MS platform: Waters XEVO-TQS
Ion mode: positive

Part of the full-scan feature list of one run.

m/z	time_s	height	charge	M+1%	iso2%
128.086	324	3.9e6	-	-	-
190.875	324	3.5e6	-	-	-
117.653	324	3.2e6	-	-	-
99.732	324	2.9e6	-	-	-
226.846	324	2.7e6	-	-	-
140.375	325	3.5e6	-	-	-
97.236	326	3.5e6	-	-	-
218.974	326	3.5e6	-	-	-
149.912	326	2.7e6	-	-	-
55.824	327	3.7e6	-	-	-
194.012	327	3.5e6	-	-	-
180.378	327	3.4e6	-	-	-
140.951	327	2.7e6	-	-	-
301.220	328	3.8e6	-	-	-
199.004	328	3.5e6	-	-	-
123.990	328	3.2e6	-	-	-
227.102	328	2.9e6	-	-	-
142.615	328	2.9e6	-	-	-
226.654	328	2.8e6	-	-	-
177.946	328	2.5e6	-	-	-
147.672	329	3.0e6	-	-	-
127.830	330	3.9e6	-	-	-
100.116	330	3.3e6	-	-	-
101.972	331	3.7e6	-	-	-
147.928	331	3.4e6	-	-	-
283.171	331	3.0e6	-	-	-
87.955	331	2.9e6	-	-	-
97.876	332	3.8e6	-	-	-
193.948	332	3.7e6	-	-	-
87.635	332	3.0e6	-	-	-
193.820	332	3.0e6	-	-	-
134.871	332	2.8e6	-	-	-
183.451	333	3.9e6	-	-	-
199.324	333	2.7e6	-	-	-
199.068	334	3.3e6	-	-	-
99.924	334	3.1e6	-	-	-
193.307	334	3.1e6	-	-	-
115.797	334	3.0e6	-	-	-
226.974	335	3.8e6	-	-	-
117.461	335	3.4e6	-	-	-
131.927	335	3.1e6	-	-	-
124.054	335	3.1e6	-	-	-
147.992	335	2.9e6	-	-	-
191.067	336	3.5e6	-	-	-
148.120	336	2.9e6	-	-	-
190.811	337	3.8e6	-	-	-
118.165	337	3.3e6	-	-	-
143.191	337	3.2e6	-	-	-
59.345	337	2.8e6	-	-	-
87.891	338	4.0e6	-	-	-
123.798	338	3.3e6	-	-	-
177.306	338	3.2e6	-	-	-
165.273	339	3.5e6	-	-	-
111.317	339	3.5e6	-	-	-
198.748	340	3.5e6	-	-	-
190.683	340	3.3e6	-	-	-
99.796	340	2.9e6	-	-	-
123.606	341	3.9e6	-	-	-
128.150	341	3.5e6	-	-	-
283.043	341	3.4e6	-	-	-
87.827	341	3.4e6	-	-	-
141.399	341	2.9e6	-	-	-
134.935	341	2.7e6	-	-	-
143.063	343	3.9e6	-	-	-
144.856	343	3.2e6	-	-	-
282.787	345	3.9e6	-	-	-
101.908	345	3.8e6	-	-	-
97.684	345	3.8e6	-	-	-
97.876	345	3.8e6	-	-	-
74.322	345	3.4e6	-	-	-
226.910	345	3.3e6	-	-	-
198.940	345	3.0e6	-	-	-
193.564	346	2.8e6	-	-	-
149.656	347	2.8e6	-	-	-
218.782	348	3.1e6	-	-	-
226.846	348	3.0e6	-	-	-
131.799	348	2.5e6	-	-	-
219.038	349	3.7e6	-	-	-
301.220	350	3.9e6	-	-	-
127.702	350	3.3e6	-	-	-
190.811	350	3.2e6	-	-	-
124.054	350	3.2e6	-	-	-
218.846	350	2.8e6	-	-	-
142.551	351	3.5e6	-	-	-
193.691	351	3.2e6	-	-	-
104.084	351	3.2e6	-	-	-
115.861	351	2.9e6	-	-	-
200.284	351	2.5e6	-	-	-
117.717	352	3.9e6	-	-	-
123.670	352	2.8e6	-	-	-
191.003	353	3.7e6	-	-	-
282.659	353	3.5e6	-	-	-
149.720	353	2.7e6	-	-	-
143.127	354	3.8e6	-	-	-
147.800	354	3.5e6	-	-	-
102.100	354	3.1e6	-	-	-
128.278	354	3.0e6	-	-	-
149.784	354	3.0e6	-	-	-
143.768	354	2.9e6	-	-	-
141.399	355	3.7e6	-	-	-
98.324	355	3.4e6	-	-	-
193.628	355	3.0e6	-	-	-
123.542	355	3.0e6	-	-	-
145.112	355	2.6e6	-	-	-
141.463	356	4.0e6	-	-	-
198.876	356	3.8e6	-	-	-
118.870	356	3.2e6	-	-	-
97.684	356	2.8e6	-	-	-
191.195	356	2.7e6	-	-	-
106.004	356	2.7e6	-	-	-
216.925	356	2.5e6	-	-	-
133.911	357	3.7e6	-	-	-
283.107	357	3.0e6	-	-	-
127.830	358	3.7e6	-	-	-
149.848	358	3.6e6	-	-	-
218.654	359	3.8e6	-	-	-
127.638	359	3.7e6	-	-	-
193.884	359	3.5e6	-	-	-
190.683	359	3.2e6	-	-	-
226.846	359	3.1e6	-	-	-
131.991	359	2.8e6	-	-	-
98.068	359	2.7e6	-	-	-
283.043	360	3.8e6	-	-	-
148.376	360	3.7e6	-	-	-
142.935	360	3.5e6	-	-	-
226.910	360	3.3e6	-	-	-
74.322	360	3.2e6	-	-	-
60.497	360	3.2e6	-	-	-
179.034	360	3.1e6	-	-	-
199.068	360	2.9e6	-	-	-
184.283	361	4.0e6	-	-	-
143.191	361	3.9e6	-	-	-
147.672	361	3.2e6	-	-	-
142.487	361	2.9e6	-	-	-
161.369	362	4.0e6	-	-	-
88.083	362	3.7e6	-	-	-
140.823	362	3.4e6	-	-	-
194.140	362	3.1e6	-	-	-
149.912	363	3.5e6	-	-	-
144.728	363	3.3e6	-	-	-
97.620	363	3.3e6	-	-	-
118.934	363	3.3e6	-	-	-
61.201	363	3.0e6	-	-	-
140.887	364	3.8e6	-	-	-
118.742	364	3.7e6	-	-	-
118.998	364	3.5e6	-	-	-
103.892	364	3.2e6	-	-	-
124.118	364	3.0e6	-	-	-
226.782	364	2.6e6	-	-	-
147.736	365	3.7e6	-	-	-
99.988	365	2.7e6	-	-	-
109.013	366	3.6e6	-	-	-
99.284	366	3.4e6	-	-	-
59.345	366	3.2e6	-	-	-
219.038	366	3.1e6	-	-	-
133.911	367	3.7e6	-	-	-
115.925	367	2.8e6	-	-	-
133.591	368	3.5e6	-	-	-
96.404	368	3.1e6	-	-	-
134.999	368	2.9e6	-	-	-
149.784	369	3.3e6	-	-	-
123.990	369	3.2e6	-	-	-
198.748	369	3.1e6	-	-	-
108.757	369	3.0e6	-	-	-
117.461	370	3.9e6	-	-	-
198.812	370	3.6e6	-	-	-
133.975	370	3.5e6	-	-	-
119.126	370	3.4e6	-	-	-
87.635	370	3.2e6	-	-	-
111.317	371	3.4e6	-	-	-
109.077	371	3.4e6	-	-	-
193.820	371	3.3e6	-	-	-
142.551	371	3.0e6	-	-	-
226.974	372	3.3e6	-	-	-
116.053	372	3.3e6	-	-	-
141.399	372	3.2e6	-	-	-
134.871	372	2.8e6	-	-	-
109.141	373	3.4e6	-	-	-
184.283	373	3.1e6	-	-	-
98.196	374	3.4e6	-	-	-
144.600	374	3.3e6	-	-	-
218.717	374	3.2e6	-	-	-
87.571	374	3.0e6	-	-	-
133.847	374	2.9e6	-	-	-
55.952	374	2.8e6	-	-	-
202.780	375	3.4e6	-	-	-
133.655	375	3.4e6	-	-	-
128.086	375	3.3e6	-	-	-
99.988	375	2.9e6	-	-	-
300.452	376	4.0e6	-	-	-
301.220	376	3.4e6	-	-	-
123.670	376	3.4e6	-	-	-
106.004	377	3.6e6	-	-	-
103.956	377	2.9e6	-	-	-
142.231	378	4.0e6	-	-	-
123.862	378	3.5e6	-	-	-
56.080	378	2.8e6	-	-	-
123.734	378	2.6e6	-	-	-
282.787	379	3.4e6	-	-	-
144.856	379	3.0e6	-	-	-
199.324	379	2.9e6	-	-	-
87.955	380	4.0e6	-	-	-
190.811	380	3.5e6	-	-	-
127.894	380	3.2e6	-	-	-
190.555	380	2.4e6	-	-	-
144.728	382	3.4e6	-	-	-
193.691	382	3.4e6	-	-	-
142.615	382	3.2e6	-	-	-
218.717	383	3.8e6	-	-	-
282.595	383	3.0e6	-	-	-
127.702	384	3.8e6	-	-	-
98.068	384	3.7e6	-	-	-
116.053	384	3.5e6	-	-	-
149.848	384	3.3e6	-	-	-
191.131	384	3.2e6	-	-	-
97.940	384	3.1e6	-	-	-
118.613	384	2.9e6	-	-	-
87.891	385	3.7e6	-	-	-
96.404	385	3.5e6	-	-	-
165.273	386	3.9e6	-	-	-
193.755	386	3.4e6	-	-	-
102.100	386	3.2e6	-	-	-
300.388	386	2.8e6	-	-	-
117.461	386	2.6e6	-	-	-
227.038	387	3.9e6	-	-	-
142.679	387	3.8e6	-	-	-
199.068	387	3.6e6	-	-	-
87.763	387	3.4e6	-	-	-
142.487	387	3.3e6	-	-	-
140.375	387	3.0e6	-	-	-
194.076	387	2.8e6	-	-	-
133.655	387	2.8e6	-	-	-
100.180	387	2.7e6	-	-	-
282.531	387	2.4e6	-	-	-
143.063	388	3.4e6	-	-	-
282.787	388	3.2e6	-	-	-
159.961	388	2.6e6	-	-	-
179.034	389	2.8e6	-	-	-
117.589	389	2.6e6	-	-	-
282.915	390	4.0e6	-	-	-
133.719	390	3.7e6	-	-	-
124.118	390	3.5e6	-	-	-
87.699	391	3.6e6	-	-	-
144.664	391	3.5e6	-	-	-
117.653	391	3.3e6	-	-	-
140.567	391	3.3e6	-	-	-
143.960	391	2.8e6	-	-	-
202.844	392	2.6e6	-	-	-
88.019	393	3.7e6	-	-	-
99.284	393	3.6e6	-	-	-
178.970	393	3.4e6	-	-	-
193.307	393	3.2e6	-	-	-
143.191	393	3.0e6	-	-	-
256.417	394	2.5e6	-	-	-
190.747	395	3.9e6	-	-	-
117.781	395	3.5e6	-	-	-
128.086	395	3.2e6	-	-	-
59.345	395	3.0e6	-	-	-
133.847	395	2.8e6	-	-	-
101.844	396	3.6e6	-	-	-
283.043	396	3.5e6	-	-	-
133.911	396	3.5e6	-	-	-
190.875	397	3.4e6	-	-	-
97.748	397	3.4e6	-	-	-
140.375	397	3.1e6	-	-	-
127.894	397	2.9e6	-	-	-
99.732	397	2.5e6	-	-	-
121.366	398	2.7e6	-	-	-
99.796	398	2.5e6	-	-	-
198.940	399	4.0e6	-	-	-
115.925	399	2.7e6	-	-	-
218.910	400	3.8e6	-	-	-
123.990	400	3.4e6	-	-	-
133.719	400	3.4e6	-	-	-
194.204	400	3.0e6	-	-	-
190.811	400	2.7e6	-	-	-
159.257	400	2.7e6	-	-	-
181.275	401	3.2e6	-	-	-
98.260	401	3.0e6	-	-	-
97.556	401	2.9e6	-	-	-
119.062	401	2.9e6	-	-	-
87.635	401	2.7e6	-	-	-
98.196	402	3.7e6	-	-	-
194.012	402	3.4e6	-	-	-
194.140	403	4.0e6	-	-	-
199.388	403	3.7e6	-	-	-
87.763	403	3.4e6	-	-	-
116.117	403	2.9e6	-	-	-
199.004	404	4.0e6	-	-	-
111.317	404	3.5e6	-	-	-
102.036	404	3.4e6	-	-	-
190.619	404	3.4e6	-	-	-
159.897	404	3.2e6	-	-	-
127.830	405	4.0e6	-	-	-
87.699	405	3.6e6	-	-	-
226.846	405	3.0e6	-	-	-
180.378	406	4.0e6	-	-	-
60.561	406	3.8e6	-	-	-
134.871	406	3.3e6	-	-	-
96.404	406	3.2e6	-	-	-
123.670	407	4.0e6	-	-	-
218.846	407	3.3e6	-	-	-
142.551	407	3.1e6	-	-	-
144.920	407	2.9e6	-	-	-
199.196	408	2.9e6	-	-	-
193.691	409	3.6e6	-	-	-
115.733	409	3.3e6	-	-	-
144.088	409	3.2e6	-	-	-
144.728	410	3.6e6	-	-	-
88.083	410	3.6e6	-	-	-
104.084	410	3.4e6	-	-	-
193.948	410	3.2e6	-	-	-
178.906	410	2.8e6	-	-	-
143.127	411	4.0e6	-	-	-
95.380	411	3.4e6	-	-	-
179.162	411	2.9e6	-	-	-
100.180	411	2.5e6	-	-	-
133.783	412	3.9e6	-	-	-
147.992	412	3.7e6	-	-	-
60.497	412	3.4e6	-	-	-
144.984	413	3.9e6	-	-	-
128.086	413	3.9e6	-	-	-
149.272	413	3.7e6	-	-	-
87.955	413	3.4e6	-	-	-
144.664	413	3.2e6	-	-	-
190.619	413	2.5e6	-	-	-
118.165	414	4.0e6	-	-	-
193.307	414	3.9e6	-	-	-
127.958	414	3.7e6	-	-	-
127.766	414	3.5e6	-	-	-
127.638	414	3.0e6	-	-	-
99.860	414	2.9e6	-	-	-
58.449	414	2.4e6	-	-	-
103.892	415	3.4e6	-	-	-
199.068	415	3.3e6	-	-	-
183.451	415	3.0e6	-	-	-
61.265	415	3.0e6	-	-	-
142.743	416	3.9e6	-	-	-
149.848	416	3.8e6	-	-	-
159.257	416	3.5e6	-	-	-
144.792	416	3.5e6	-	-	-
142.487	416	3.2e6	-	-	-
124.054	416	3.2e6	-	-	-
97.748	416	2.8e6	-	-	-
134.999	417	3.1e6	-	-	-
149.912	418	3.8e6	-	-	-
74.322	418	3.3e6	-	-	-
128.150	418	3.0e6	-	-	-
133.911	418	2.6e6	-	-	-
116.053	419	4.0e6	-	-	-
128.214	419	3.8e6	-	-	-
104.020	419	3.5e6	-	-	-
144.920	419	3.2e6	-	-	-
194.140	420	3.4e6	-	-	-
118.678	420	2.6e6	-	-	-
162.265	421	3.7e6	-	-	-
194.076	421	3.5e6	-	-	-
198.620	421	3.4e6	-	-	-
98.132	422	3.9e6	-	-	-
198.684	422	3.3e6	-	-	-
84.819	422	3.2e6	-	-	-
190.683	423	3.4e6	-	-	-
226.846	423	3.0e6	-	-	-
134.167	423	2.9e6	-	-	-
56.080	424	2.6e6	-	-	-
116.117	425	3.7e6	-	-	-
162.329	425	3.4e6	-	-	-
142.679	425	3.3e6	-	-	-
142.487	425	3.2e6	-	-	-
193.691	425	3.0e6	-	-	-
282.595	426	4.0e6	-	-	-
117.653	426	3.7e6	-	-	-
191.195	426	3.2e6	-	-	-
183.451	426	2.8e6	-	-	-
147.992	427	3.6e6	-	-	-
199.068	427	3.5e6	-	-	-
123.926	427	3.2e6	-	-	-
112.853	427	3.0e6	-	-	-
134.103	427	3.0e6	-	-	-
140.439	427	2.9e6	-	-	-
218.846	427	2.8e6	-	-	-
144.728	428	3.6e6	-	-	-
118.742	429	3.1e6	-	-	-
55.952	430	3.5e6	-	-	-
198.876	430	3.3e6	-	-	-
123.862	430	3.1e6	-	-	-
149.272	430	3.1e6	-	-	-
140.951	431	3.3e6	-	-	-
165.273	431	3.3e6	-	-	-
123.734	431	3.0e6	-	-	-
132.055	431	2.8e6	-	-	-
140.375	432	3.9e6	-	-	-
115.925	432	3.8e6	-	-	-
124.118	432	3.2e6	-	-	-
199.388	432	3.2e6	-	-	-
101.844	433	3.7e6	-	-	-
98.324	433	3.6e6	-	-	-
87.699	433	3.5e6	-	-	-
96.340	434	3.9e6	-	-	-
119.190	434	3.8e6	-	-	-
